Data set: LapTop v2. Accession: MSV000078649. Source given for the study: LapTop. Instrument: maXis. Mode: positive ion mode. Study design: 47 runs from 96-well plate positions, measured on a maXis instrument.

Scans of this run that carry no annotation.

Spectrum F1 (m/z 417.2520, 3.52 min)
60.9729 (16), 113.1002 (17),
145.0587 (26), 147.0439 (22),
165.0610 (19), 167.0710 (100),
174.0621 (18), 181.0534 (49),
190.0648 (22), 191.1257 (18),
205.0763 (20), 211.1963 (16),
235.0934 (30), 270.1133 (20),
271.1492 (27), 281.1459 (21),
359.1636 (18), 415.1958 (34)

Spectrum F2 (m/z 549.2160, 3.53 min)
125.0595 (56), 147.0391 (36),
164.0814 (43), 177.0129 (59),
181.0495 (100), 191.0325 (44),
221.0438 (53), 279.1637 (40),
313.1075 (47), 325.1554 (39),
365.0870 (71), 365.1378 (83),
365.1912 (79), 367.2076 (96),
369.1925 (38), 369.2353 (38),
503.2700 (39), 534.1358 (44)

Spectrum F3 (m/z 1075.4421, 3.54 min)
181.0512 (11), 549.1583 (100),
550.1582 (36), 551.1590 (7)

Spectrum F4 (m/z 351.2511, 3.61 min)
107.0451 (43), 113.0268 (42),
121.0690 (38), 139.0792 (40),
151.0495 (42), 161.0037 (51),
167.0667 (60), 177.0461 (47),
181.0880 (38), 235.0912 (85),
237.0985 (51), 251.1239 (48),
255.1001 (54), 277.1028 (45),
293.1748 (69), 333.2003 (92),
349.1554 (100), 349.1907 (70)

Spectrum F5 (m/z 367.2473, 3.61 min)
105.0722 (13), 109.0658 (13),
121.0646 (11), 159.0796 (12),
165.0897 (19), 178.0758 (13),
183.1498 (14), 185.1154 (26),
205.0715 (11), 207.1460 (11),
233.1192 (30), 251.1241 (100),
252.1286 (24), 293.1322 (16),
307.0884 (12), 309.1741 (13),
349.1975 (43), 365.1952 (24)

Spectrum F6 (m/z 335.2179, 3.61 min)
73.0508 (100), 104.9967 (81),
118.0727 (92), 133.0281 (78),
144.0881 (77), 161.0592 (73),
163.0083 (89), 167.0691 (83),
175.1277 (75), 177.0381 (86),
187.1345 (91), 192.1346 (75),
196.0575 (75), 208.1068 (83),
221.0769 (97), 255.1173 (88),
275.1279 (80), 277.0995 (75)

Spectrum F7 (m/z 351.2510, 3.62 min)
105.0729 (23), 120.0843 (23),
123.0772 (27), 144.9392 (26),
145.1092 (23), 160.1093 (25),
165.0934 (33), 177.0938 (43),
188.0878 (26), 207.0869 (23),
228.1429 (23), 235.0930 (78),
236.0897 (24), 291.1292 (31),
333.2019 (100), 334.2144 (26),
349.1533 (26), 349.1821 (34)

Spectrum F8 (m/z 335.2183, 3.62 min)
100.0321 (65), 102.0650 (76),
106.0795 (65), 137.0612 (88),
137.1023 (63), 153.0873 (73),
163.9949 (63), 166.0692 (60),
167.0687 (100), 168.0947 (64),
179.0335 (79), 206.0209 (64),
213.0963 (94), 216.1113 (65),
221.0763 (80), 235.0990 (87),
272.1697 (70), 333.1698 (78)

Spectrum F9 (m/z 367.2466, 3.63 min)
93.0674 (18), 95.0868 (18),
111.0812 (22), 127.0734 (26),
129.0650 (22), 131.0888 (23),
167.0684 (33), 175.1093 (21),
211.1011 (24), 218.0789 (23),
234.1216 (21), 251.1261 (100),
291.1594 (22), 293.1357 (35),
309.1714 (18), 349.1958 (74),
365.1497 (25), 365.1951 (96)

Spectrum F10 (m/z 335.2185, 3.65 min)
81.1087 (42), 99.0402 (51),
122.0381 (49), 137.0573 (72),
165.0662 (43), 167.0720 (100),
181.0426 (43), 182.0846 (55),
183.0738 (45), 206.0952 (46),
215.1186 (62), 219.1447 (43),
221.0925 (44), 222.0835 (65),
237.1109 (44), 309.1692 (42),
315.0782 (43), 317.1713 (47)

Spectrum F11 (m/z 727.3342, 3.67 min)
153.0835 (20), 157.0997 (24),
169.1002 (23), 179.1054 (20),
196.1111 (25), 209.1265 (26),
225.1309 (23), 227.1234 (26),
245.1361 (20), 252.0738 (20),
269.1562 (21), 321.1647 (20),
351.1750 (28), 367.2091 (21),
383.1538 (33), 387.2273 (23),
400.1652 (23), 725.2395 (100)

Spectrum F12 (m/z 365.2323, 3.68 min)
99.0855 (24), 109.0657 (24),
111.0894 (23), 135.0839 (26),
139.0509 (23), 157.0739 (26),
163.1096 (45), 167.0668 (28),
170.0802 (27), 171.1035 (38),
173.1271 (28), 180.0964 (24),
233.1222 (44), 321.2027 (27),
347.1945 (35), 349.1958 (100),
363.1776 (30), 363.2208 (92)

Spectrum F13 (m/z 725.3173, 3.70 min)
105.0699 (100), 123.0812 (48),
161.0951 (76), 193.1250 (48),
211.1409 (51), 263.1547 (49),
265.1399 (50), 273.1573 (50),
291.1589 (66), 307.1626 (53),
328.2186 (52), 364.1743 (51),
367.2059 (91), 379.2073 (49),
383.1368 (64), 387.2330 (45),
421.1946 (45), 723.4349 (46)

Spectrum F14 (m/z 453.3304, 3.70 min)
105.0719 (13), 133.0284 (11),
135.0828 (10), 147.1135 (12),
152.0763 (14), 225.0906 (10),
249.1410 (13), 251.1556 (12),
253.1439 (11), 265.1484 (14),
371.2200 (10), 379.2164 (10),
433.2483 (19), 435.2364 (14),
435.2697 (38), 436.2703 (14),
437.2635 (14), 451.2650 (100)

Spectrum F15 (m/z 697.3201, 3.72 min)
91.0601 (18), 105.0744 (18),
117.0734 (18), 133.0657 (18),
149.0987 (17), 167.0604 (18),
169.0904 (21), 181.0497 (100),
191.1056 (20), 197.1260 (18),
203.1088 (25), 316.1976 (17),
351.2191 (30), 365.2020 (20),
379.1693 (20), 695.2304 (31),
695.4043 (25), 697.3243 (28)

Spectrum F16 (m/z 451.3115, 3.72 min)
107.0832 (32), 147.0837 (33),
167.0703 (28), 184.0738 (40),
193.0700 (33), 207.1009 (41),
277.1422 (39), 309.1687 (30),
335.1496 (52), 375.2104 (32),
393.1966 (33), 394.2266 (36),
433.1755 (30), 433.2192 (29),
433.2586 (54), 434.2191 (30),
435.2723 (59), 449.2393 (100)

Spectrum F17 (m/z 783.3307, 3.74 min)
105.0687 (65), 107.0506 (75),
107.0861 (57), 117.0662 (50),
121.0667 (56), 133.0663 (71),
141.0925 (52), 157.1017 (79),
181.0478 (78), 181.0976 (57),
353.1140 (60), 365.0843 (100),
439.1365 (61), 440.1421 (90),
441.1474 (81), 453.2845 (77),
489.1393 (59), 519.1418 (57)

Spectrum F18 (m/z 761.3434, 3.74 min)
140.0477 (7), 167.0705 (13),
181.0500 (100), 182.0535 (14),
199.0609 (6), 205.0849 (8),
217.0851 (5), 325.0898 (5),
330.1081 (4), 343.1020 (5),
383.1501 (7)

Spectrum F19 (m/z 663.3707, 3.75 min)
91.0537 (22), 93.0682 (17),
107.0480 (32), 121.0651 (70),
123.0417 (17), 137.0568 (25),
147.1113 (18), 167.0692 (20),
181.0511 (100), 182.0538 (36),
233.0752 (26), 263.0914 (20),
301.1278 (22), 325.0905 (20),
335.1840 (21), 343.0944 (24),
349.1921 (31), 661.3443 (17)

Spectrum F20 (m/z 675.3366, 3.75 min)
119.0968 (9), 127.0374 (9),
129.0706 (9), 137.0604 (15),
149.0942 (8), 151.0394 (100),
151.0726 (9), 169.0486 (12),
177.0944 (8), 181.0485 (46),
303.0919 (9), 309.1608 (10),
313.0938 (11), 325.0856 (10),
351.1717 (8), 351.2129 (8),
363.1720 (8), 391.1796 (10)

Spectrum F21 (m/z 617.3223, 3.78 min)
121.0667 (65), 123.0461 (61),
125.0560 (52), 131.0802 (50),
141.0937 (76), 149.0609 (63),
165.0929 (51), 181.0521 (100),
193.1213 (54), 247.1665 (61),
275.0681 (51), 335.0974 (61),
336.0918 (50), 349.2040 (56),
351.2188 (99), 393.2158 (68),
614.3610 (54), 615.2318 (80)

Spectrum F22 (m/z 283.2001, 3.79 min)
105.0688 (12), 107.0485 (100),
108.0541 (9), 132.0550 (9),
133.0650 (8), 147.0794 (21),
153.0668 (13), 154.0753 (8),
165.0690 (10), 178.0761 (8),
181.0618 (11), 193.0589 (9),
197.0630 (9), 210.0936 (12),
211.0787 (22), 212.0777 (9),
225.0911 (12), 281.1843 (9)

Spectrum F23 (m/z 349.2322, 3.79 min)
96.0860 (69), 107.0853 (62),
109.0720 (70), 121.1148 (65),
143.0705 (71), 160.0801 (69),
167.1009 (99), 171.1218 (70),
175.1132 (67), 181.0691 (80),
195.0967 (81), 202.0667 (64),
209.0792 (64), 215.0950 (64),
247.1384 (71), 331.1966 (64),
333.2011 (69), 347.1846 (100)

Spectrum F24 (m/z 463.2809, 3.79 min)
107.0504 (100), 129.0682 (21),
131.0499 (34), 133.0592 (23),
134.0694 (31), 144.0584 (22),
157.0647 (27), 173.0591 (60),
173.0934 (31), 185.0996 (21),
211.0772 (34), 234.0675 (21),
251.1328 (31), 273.0919 (22),
281.1487 (34), 281.1664 (24),
319.1743 (21), 447.2257 (34)

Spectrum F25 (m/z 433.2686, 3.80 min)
107.0484 (78), 131.0485 (100),
144.0545 (17), 145.0668 (21),
147.0804 (36), 149.0600 (26),
159.0806 (16), 171.0792 (34),
173.0584 (44), 173.0961 (19),
174.0670 (18), 185.0592 (23),
187.1098 (21), 203.0725 (33),
209.0849 (17), 213.0945 (24),
225.1002 (17), 431.2225 (23)

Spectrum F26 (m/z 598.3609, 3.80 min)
105.0706 (4), 107.0488 (6),
124.9997 (21), 131.0503 (5),
147.0810 (4), 167.0691 (9),
181.0515 (5), 184.0727 (100),
185.0765 (7), 595.3438 (10),
596.3513 (8), 598.3617 (6)

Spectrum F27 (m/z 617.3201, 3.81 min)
109.0677 (9), 167.0671 (8),
173.0583 (7), 181.0531 (8),
227.1284 (7), 245.0749 (7),
275.0703 (6), 291.1548 (12),
303.1240 (8), 337.2027 (7),
349.1997 (8), 351.1839 (7),
359.1343 (7), 429.2277 (7),
525.2131 (7), 527.2476 (6),
615.2417 (100), 615.3142 (7)

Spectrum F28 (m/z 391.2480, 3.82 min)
101.0328 (22), 122.1060 (23),
125.0644 (23), 131.0855 (31),
145.0993 (30), 151.0775 (31),
193.1169 (25), 199.0996 (35),
213.1087 (28), 217.1164 (22),
231.1213 (23), 251.1180 (36),
313.1862 (25), 331.1832 (37),
373.1955 (55), 374.1984 (29),
389.1532 (24), 389.2513 (100)

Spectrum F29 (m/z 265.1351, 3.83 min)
102.0456 (29), 115.0533 (100),
116.0620 (18), 117.0696 (20),
128.0620 (36), 130.0401 (25),
131.0495 (25), 145.0640 (27),
147.0445 (57), 156.0569 (60),
157.0286 (14), 158.0372 (13),
173.0600 (30), 175.0365 (19),
190.0616 (59), 202.0617 (14),
205.0847 (17), 217.0863 (21)

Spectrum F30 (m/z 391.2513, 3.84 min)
121.0634 (46), 125.0607 (56),
142.0802 (53), 145.0657 (63),
149.0243 (76), 149.0421 (37),
159.1190 (39), 165.0658 (40),
167.0734 (52), 205.1280 (42),
213.1158 (57), 251.1254 (93),
271.0893 (37), 333.1657 (81),
335.1827 (42), 348.2168 (47),
373.1975 (67), 389.2486 (100)

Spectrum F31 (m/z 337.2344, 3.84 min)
91.0543 (28), 98.9588 (27),
105.0685 (47), 131.0558 (31),
161.0934 (27), 167.0697 (38),
173.1278 (36), 195.1115 (31),
211.1149 (29), 234.0824 (35),
274.1705 (30), 279.1534 (30),
280.2458 (30), 291.2065 (28),
308.1063 (33), 319.1851 (49),
335.1349 (34), 335.1801 (100)

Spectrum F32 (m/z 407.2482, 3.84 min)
135.0791 (16), 137.0578 (18),
143.0862 (14), 159.0779 (15),
198.0193 (12), 202.0749 (11),
206.0489 (11), 207.1007 (16),
233.1147 (31), 235.0936 (16),
251.1232 (100), 265.1459 (15),
279.1483 (15), 293.1349 (30),
305.1413 (13), 311.1505 (12),
391.2195 (14), 405.1886 (15)

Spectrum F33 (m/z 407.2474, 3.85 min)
107.0852 (17), 137.0974 (12),
159.1206 (17), 161.1018 (12),
171.1164 (12), 181.0795 (13),
195.0838 (11), 203.0599 (12),
233.1168 (29), 249.1074 (11),
251.1247 (100), 252.1239 (29),
265.1416 (14), 279.1550 (14),
293.1317 (24), 365.2500 (11),
389.1992 (19), 405.1883 (20)

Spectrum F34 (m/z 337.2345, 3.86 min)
107.0527 (36), 112.9900 (32),
121.0694 (30), 123.0811 (32),
149.0639 (30), 153.0205 (53),
158.0798 (35), 161.0968 (36),
166.0022 (34), 192.0378 (30),
198.1481 (32), 209.1289 (39),
213.1133 (33), 231.1467 (30),
237.1164 (32), 279.7833 (42),
335.1461 (40), 335.1852 (100)

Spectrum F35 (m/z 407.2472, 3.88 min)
137.0579 (15), 161.0969 (17),
205.1353 (17), 233.1138 (23),
251.1233 (100), 252.1259 (23),
265.1401 (16), 279.1568 (20),
293.1366 (44), 301.1642 (14),
309.1680 (21), 347.2229 (14),
389.1996 (25), 390.2064 (15),
391.2041 (16), 405.1890 (34),
405.2281 (19), 407.2418 (54)

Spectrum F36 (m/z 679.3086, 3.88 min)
107.0467 (54), 123.0805 (50),
153.0969 (38), 155.0820 (44),
157.1027 (47), 163.1118 (36),
165.0929 (43), 181.0520 (37),
223.1017 (38), 249.1483 (38),
273.1445 (36), 321.1892 (47),
335.1844 (84), 337.1907 (59),
351.2139 (100), 365.1895 (58),
393.2318 (37), 435.2375 (37)

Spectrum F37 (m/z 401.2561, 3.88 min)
122.0373 (52), 125.0571 (38),
135.0548 (39), 147.0413 (45),
151.0322 (48), 163.0360 (46),
185.0915 (46), 197.0860 (38),
211.0741 (49), 221.1033 (46),
245.0888 (45), 249.0521 (46),
271.0955 (40), 299.0845 (40),
329.1935 (100), 330.1933 (62),
331.2108 (64), 399.1989 (80)

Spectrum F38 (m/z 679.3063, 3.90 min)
119.0881 (24), 125.0595 (26),
125.0949 (19), 161.0994 (19),
165.0726 (19), 173.0924 (26),
262.1234 (24), 267.1566 (20),
335.1837 (100), 337.1955 (23),
349.1584 (26), 349.1971 (19),
351.2109 (60), 352.2092 (26),
361.2033 (23), 367.2043 (20),
435.2422 (21), 456.1402 (32)

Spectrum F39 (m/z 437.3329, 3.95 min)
135.0787 (13), 141.0732 (9),
151.0749 (9), 167.0753 (10),
168.0765 (9), 178.1351 (10),
181.0853 (9), 182.0955 (9),
211.1499 (9), 235.0982 (11),
257.1189 (9), 271.1403 (9),
335.0925 (9), 363.2133 (12),
377.2303 (14), 400.2888 (9),
419.2672 (14), 435.2378 (100)

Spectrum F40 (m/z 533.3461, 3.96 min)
152.1146 (49), 197.1140 (48),
217.0799 (49), 223.0949 (48),
251.1234 (62), 267.1504 (44),
293.1675 (64), 309.1629 (44),
329.1948 (52), 335.1834 (100),
360.1439 (41), 477.2409 (59),
477.2880 (48), 515.2523 (46),
518.3154 (49), 519.3065 (48),
531.2593 (65), 531.2707 (42)

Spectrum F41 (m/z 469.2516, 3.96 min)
115.0575 (25), 125.0553 (35),
161.0574 (30), 164.1196 (34),
187.0800 (25), 207.1364 (35),
209.1186 (28), 224.0850 (28),
226.1168 (24), 246.0705 (23),
249.1495 (27), 251.1296 (29),
281.0931 (44), 289.1812 (25),
449.2440 (45), 466.2884 (35),
467.2622 (100), 467.3324 (28)

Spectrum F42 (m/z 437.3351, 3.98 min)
80.1105 (11), 110.0628 (10),
137.0589 (15), 179.0788 (11),
179.1051 (11), 191.1016 (11),
209.0774 (14), 265.1453 (19),
279.1590 (26), 307.1998 (15),
321.1614 (11), 335.1832 (10),
379.2440 (10), 417.2192 (17),
419.2287 (11), 419.2624 (18),
434.2338 (10), 435.2362 (100)

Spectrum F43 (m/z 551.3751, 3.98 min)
121.1014 (7), 155.0696 (6),
175.1479 (11), 181.0497 (100),
182.0519 (12), 193.1581 (17),
199.0606 (10), 211.1691 (21),
212.1751 (6), 293.1721 (6),
309.1689 (7), 325.0945 (12),
343.1030 (26), 344.1036 (8),
379.2232 (7), 381.2229 (6),
451.2648 (7), 549.2976 (24)

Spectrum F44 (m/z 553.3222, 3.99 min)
105.0777 (10), 109.0732 (11),
109.1135 (10), 119.0946 (11),
123.0966 (9), 135.1299 (10),
140.0610 (9), 151.0898 (9),
153.0702 (13), 165.1052 (10),
175.1654 (10), 181.0669 (100),
182.0694 (21), 193.1762 (9),
199.0779 (10), 349.2416 (9),
535.3738 (10), 551.3687 (35)

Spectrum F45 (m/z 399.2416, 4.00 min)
106.0841 (15), 119.0940 (15),
138.0532 (16), 139.0902 (25),
140.0864 (15), 143.0939 (15),
147.0555 (17), 149.1223 (16),
158.8939 (17), 162.1111 (15),
167.0141 (17), 195.1286 (18),
196.0847 (15), 225.1274 (23),
229.1239 (15), 270.1752 (15),
310.1961 (15), 399.2377 (100)

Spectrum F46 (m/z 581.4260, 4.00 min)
151.0504 (11), 167.0883 (16),
267.1799 (8), 279.1767 (9),
309.2062 (9), 311.1826 (9),
337.2265 (13), 363.2511 (9),
379.2425 (8), 379.2847 (9),
395.2890 (9), 463.3237 (11),
465.3251 (11), 562.4048 (17),
578.4067 (11), 579.3267 (13),
579.4007 (50), 581.4183 (100)

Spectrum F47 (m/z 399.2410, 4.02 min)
60.8903 (18), 105.0815 (18),
107.0927 (26), 109.0743 (22),
129.0842 (21), 143.0961 (26),
149.1199 (16), 158.0953 (17),
167.0870 (17), 185.1257 (17),
198.1478 (16), 229.0698 (18),
254.0883 (16), 305.1974 (16),
351.2095 (19), 361.3232 (16),
388.0566 (17), 399.2392 (100)

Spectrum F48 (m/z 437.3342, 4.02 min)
107.0950 (8), 147.1449 (8),
149.1101 (9), 181.0754 (8),
183.1187 (8), 205.1510 (7),
238.1649 (6), 279.1779 (17),
305.1714 (7), 366.2464 (7),
375.2946 (7), 377.2614 (7),
379.2499 (7), 419.2775 (8),
419.3203 (16), 420.3139 (8),
435.2800 (61), 437.3290 (100)

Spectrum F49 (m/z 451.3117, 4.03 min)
119.0954 (8), 155.1177 (9),
181.0715 (8), 207.1525 (9),
225.1298 (10), 227.1535 (11),
249.1721 (8), 251.1541 (14),
293.1994 (13), 307.1774 (8),
335.2156 (21), 336.2251 (13),
391.2568 (8), 393.2603 (10),
431.2849 (8), 433.3001 (11),
449.2912 (46), 451.3105 (100)

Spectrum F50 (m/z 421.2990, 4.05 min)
107.0461 (24), 119.0859 (16),
121.0995 (22), 129.0747 (17),
145.1209 (18), 167.0694 (27),
175.0399 (16), 179.1209 (16),
182.0370 (16), 185.1293 (16),
227.1231 (19), 239.0802 (19),
294.1811 (17), 335.1782 (26),
361.1911 (22), 375.2540 (16),
401.2312 (19), 419.2368 (100)

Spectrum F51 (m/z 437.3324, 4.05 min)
57.0370 (11), 111.0454 (11),
119.0880 (27), 151.0725 (15),
161.1022 (11), 177.0510 (14),
184.0594 (11), 251.1571 (20),
291.7022 (12), 295.1483 (13),
320.1452 (18), 321.1700 (14),
335.1712 (17), 417.2623 (13),
418.2591 (12), 419.2758 (41),
420.2845 (12), 435.2642 (100)

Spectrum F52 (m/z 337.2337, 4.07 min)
95.0478 (14), 112.9921 (17),
119.0186 (15), 124.0738 (15),
142.0761 (31), 157.0713 (14),
166.9901 (15), 182.0791 (16),
187.0762 (15), 197.1263 (15),
208.0490 (14), 220.8075 (15),
228.9721 (15), 240.1175 (16),
266.0559 (15), 319.1830 (20),
335.1837 (100), 335.2204 (21)

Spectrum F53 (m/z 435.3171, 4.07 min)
121.0666 (32), 147.0050 (27),
151.0414 (29), 173.0948 (48),
179.0650 (28), 209.1318 (39),
251.1631 (37), 277.1377 (35),
278.1758 (35), 319.1450 (44),
319.1710 (47), 335.1824 (92),
360.1056 (29), 377.2155 (28),
378.2231 (37), 417.2278 (43),
419.2519 (30), 433.2543 (100)

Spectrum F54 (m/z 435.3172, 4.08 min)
109.0656 (43), 119.0870 (47),
154.8190 (35), 175.0811 (37),
184.1094 (37), 209.0784 (37),
251.1249 (38), 251.1644 (60),
252.1763 (39), 335.1811 (77),
375.2057 (54), 377.2265 (69),
379.2204 (73), 391.2519 (43),
417.2446 (56), 417.2572 (53),
419.2240 (46), 433.2516 (100)

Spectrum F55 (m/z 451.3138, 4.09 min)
121.0611 (10), 149.0737 (10),
165.0896 (16), 189.0912 (10),
249.1084 (13), 251.1227 (20),
251.1642 (12), 267.1579 (11),
279.1530 (12), 335.1816 (100),
336.1876 (42), 337.1876 (11),
349.1955 (12), 377.1937 (22),
378.2010 (11), 393.2262 (19),
433.2540 (20), 449.2503 (54)

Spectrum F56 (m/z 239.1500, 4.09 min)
103.0657 (13), 105.0329 (100),
105.0740 (14), 106.0342 (27),
109.1009 (11), 115.0561 (13),
123.0769 (12), 133.0851 (12),
139.0766 (11), 153.0894 (11),
156.9941 (12), 159.0814 (11),
163.0757 (32), 165.0914 (13),
167.0029 (11), 179.0676 (12),
207.1609 (12), 219.1478 (24)

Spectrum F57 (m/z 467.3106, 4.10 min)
97.0669 (14), 133.0622 (17),
191.0635 (18), 203.0344 (15),
203.0741 (15), 211.1323 (17),
225.1487 (21), 247.1138 (19),
251.1238 (100), 252.1291 (20),
261.1086 (25), 267.1574 (16),
291.1551 (23), 293.1397 (27),
307.1559 (19), 391.2155 (21),
447.2348 (19), 465.2767 (35)

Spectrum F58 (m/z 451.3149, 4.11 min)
125.0614 (22), 161.1000 (33),
189.1333 (20), 207.1027 (20),
251.1241 (58), 267.1550 (21),
293.1370 (20), 309.1672 (25),
317.1732 (37), 335.1804 (100),
336.1851 (69), 349.2035 (42),
377.1973 (21), 377.2314 (22),
393.2289 (53), 431.2379 (21),
433.2590 (55), 449.2509 (66)

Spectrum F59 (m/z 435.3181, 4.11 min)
115.0496 (23), 136.0546 (23),
141.9949 (23), 149.0601 (23),
157.1036 (25), 171.1033 (28),
171.1371 (27), 181.0480 (27),
211.0859 (24), 251.1252 (28),
252.1272 (27), 319.1501 (42),
335.1879 (62), 367.0517 (24),
417.2541 (44), 419.2321 (28),
433.2183 (57), 433.2519 (100)

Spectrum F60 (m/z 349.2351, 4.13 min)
105.0693 (45), 107.0905 (56),
139.0040 (45), 143.0871 (47),
155.1137 (45), 165.0837 (54),
176.0391 (78), 179.1086 (48),
183.1003 (64), 187.0254 (46),
205.1424 (48), 209.1183 (74),
228.1515 (50), 251.1247 (75),
265.1389 (77), 288.2315 (59),
318.7379 (53), 347.1771 (100)

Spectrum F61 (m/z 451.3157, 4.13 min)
175.1090 (12), 251.1267 (23),
291.1558 (19), 292.1644 (11),
293.1355 (11), 309.1642 (42),
310.1682 (9), 317.1743 (9),
335.1823 (100), 336.1831 (24),
377.1955 (19), 392.2117 (10),
393.2319 (24), 394.2304 (9),
433.2566 (28), 434.2553 (13),
435.2596 (11), 449.2520 (58)

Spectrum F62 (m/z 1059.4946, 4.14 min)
121.0710 (47), 128.0614 (45),
133.0949 (68), 167.0677 (63),
179.0717 (49), 181.0497 (91),
205.0462 (97), 233.0758 (45),
343.1172 (48), 359.2204 (47),
369.1237 (50), 415.1296 (62),
417.1498 (86), 429.1468 (87),
467.1626 (49), 649.2302 (100),
679.2371 (78), 1057.3582 (64)

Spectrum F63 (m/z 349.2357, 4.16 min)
45.9080 (39), 97.0639 (38),
133.1038 (35), 145.0996 (55),
151.0094 (36), 159.0767 (53),
161.0945 (51), 167.0402 (37),
181.1255 (45), 197.1002 (44),
239.1514 (42), 251.1267 (86),
261.1620 (40), 278.0669 (39),
284.2419 (38), 333.2002 (51),
347.1825 (100), 347.2276 (39)

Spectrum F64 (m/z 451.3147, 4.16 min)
133.0641 (43), 147.1211 (20),
209.0820 (46), 227.1273 (23),
235.0948 (23), 251.1198 (25),
265.1005 (41), 265.1450 (22),
267.1624 (24), 293.1412 (25),
309.1661 (55), 335.1799 (47),
336.1948 (36), 349.1719 (24),
389.1875 (21), 391.2026 (20),
433.2554 (46), 449.2558 (100)

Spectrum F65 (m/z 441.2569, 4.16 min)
157.0876 (14), 158.1001 (14),
159.0817 (14), 167.0751 (16),
167.0813 (25), 211.0948 (25),
211.0995 (13), 231.1242 (19),
245.1378 (20), 247.1333 (16),
251.1322 (13), 261.1107 (100),
267.1167 (28), 273.1498 (14),
351.1404 (20), 364.2085 (15),
404.2495 (13), 439.2483 (13)

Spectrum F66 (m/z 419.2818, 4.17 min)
97.0991 (22), 125.0949 (34),
139.0742 (25), 157.0851 (45),
167.0678 (28), 171.1028 (48),
181.0456 (35), 213.1129 (60),
227.1297 (64), 231.1225 (100),
235.0987 (22), 245.1397 (56),
246.1440 (36), 261.1077 (27),
286.1260 (26), 383.2090 (24),
401.2223 (39), 417.2193 (32)

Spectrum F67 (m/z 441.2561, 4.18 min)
99.0428 (25), 105.0673 (18),
129.0688 (17), 149.0546 (23),
149.0926 (24), 150.1150 (16),
197.0787 (24), 205.1228 (19),
211.0986 (28), 219.1210 (18),
236.0678 (32), 241.0835 (16),
253.0990 (19), 260.1493 (16),
261.1116 (100), 281.1393 (24),
300.0430 (17), 317.1287 (17)

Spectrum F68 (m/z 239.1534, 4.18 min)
52.9008 (5), 64.0671 (4),
105.0332 (100), 106.0367 (14),
107.0405 (6), 163.0769 (34),
164.0770 (4), 188.0851 (5)

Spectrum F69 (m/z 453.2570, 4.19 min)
99.0421 (10), 115.0542 (10),
172.8850 (12), 209.0807 (14),
224.0019 (10), 245.1376 (13),
265.1061 (13), 291.1516 (18),
307.1876 (10), 309.1635 (16),
333.2099 (12), 394.2196 (11),
433.2502 (21), 434.2630 (12),
436.2815 (10), 450.0452 (11),
450.2560 (12), 451.2666 (100)

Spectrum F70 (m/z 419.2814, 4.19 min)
101.0602 (27), 107.0888 (24),
111.0795 (38), 148.0534 (31),
157.0874 (57), 167.0693 (43),
171.1019 (57), 173.0733 (25),
181.0479 (25), 191.0753 (26),
213.1125 (56), 227.1276 (100),
231.1206 (72), 245.1345 (34),
261.1054 (33), 351.1902 (31),
384.2134 (25), 417.2234 (23)

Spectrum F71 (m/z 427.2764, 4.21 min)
97.0299 (42), 123.0838 (39),
125.0619 (40), 125.0965 (45),
145.1044 (53), 147.1573 (39),
165.1326 (35), 169.0990 (42),
171.1021 (100), 177.0599 (40),
181.0560 (37), 211.0928 (76),
218.1515 (37), 227.1272 (83),
267.1241 (64), 275.1236 (38),
424.2357 (47), 425.2496 (42)

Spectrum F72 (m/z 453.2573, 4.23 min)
109.1447 (12), 135.0818 (12),
139.0710 (13), 146.0784 (12),
209.0793 (16), 216.1355 (14),
235.0980 (13), 244.1122 (12),
261.1100 (15), 308.1625 (13),
393.2233 (17), 423.2627 (12),
433.2637 (22), 434.0782 (14),
435.2666 (16), 450.2987 (12),
451.2649 (100), 453.2521 (25)

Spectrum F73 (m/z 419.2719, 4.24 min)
97.1050 (26), 125.0984 (40),
157.0861 (30), 165.0532 (27),
167.0693 (51), 171.1046 (25),
173.0614 (24), 199.0647 (28),
209.0514 (24), 213.1145 (24),
227.1276 (100), 231.1217 (23),
245.1360 (25), 249.1423 (30),
261.1103 (53), 300.1515 (21),
401.2219 (41), 417.2221 (24)

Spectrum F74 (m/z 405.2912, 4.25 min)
97.0994 (17), 98.1061 (17),
105.0694 (21), 107.0850 (41),
125.0960 (29), 153.0909 (22),
171.1012 (98), 172.1045 (26),
217.1433 (67), 227.1272 (100),
228.1327 (23), 245.1398 (100),
246.1386 (17), 292.1644 (19),
295.1912 (19), 313.2025 (17),
369.2243 (40), 387.2354 (26)
